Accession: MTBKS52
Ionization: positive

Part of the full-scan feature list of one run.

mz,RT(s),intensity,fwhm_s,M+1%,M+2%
112.051,57,5.0e1,3,-,-
263.091,57,4.6e1,3,-,-
109.027,57,4.5e1,3,-,-
697.219,57,3.5e1,2,-,-
133.061,57,3.4e1,10,-,-
171.076,57,3.2e1,2,-,-
784.212,57,3.0e1,3,-,-
360.153,57,2.9e1,3,-,-
115.041,57,2.8e1,3,-,-
189.044,57,2.4e1,6,-,-
106.049,57,1.4e1,4,-,-
414.045,57,4.9e1,4,-,-
631.147,57,3.8e1,4,-,-
354.104,57,3.1e1,4,-,-
370.080,57,2.8e1,3,-,-
134.046,58,4.3e1,6,-,-
776.100,58,3.2e1,4,-,-
838.142,58,1.9e1,6,-,-
397.037,58,4.0e1,6,-,-
385.088,58,2.7e1,2,-,-
386.032,58,1.9e1,4,-,-
157.015,59,4.2e1,14,-,-
499.118,59,3.5e1,4,-,-
264.017,59,3.3e1,5,-,-
861.128,59,2.0e1,3,-,-
518.003,59,1.9e1,4,-,-
806.196,59,1.4e1,3,-,-
843.155,60,2.4e1,4,-,-
495.015,60,4.4e1,5,-,-
324.010,60,2.7e1,5,-,-
210.942,60,1.8e1,4,-,-
897.078,60,1.6e1,4,-,-
494.013,61,2.5e1,7,-,-
230.994,61,2.0e1,4,-,-
143.036,61,1.3e1,7,-,-
141.963,61,1.6e1,4,-,-
530.064,61,1.5e1,3,-,-
349.076,62,1.2e1,3,-,-
334.975,63,2.1e1,3,-,-
138.059,63,1.8e1,5,-,-
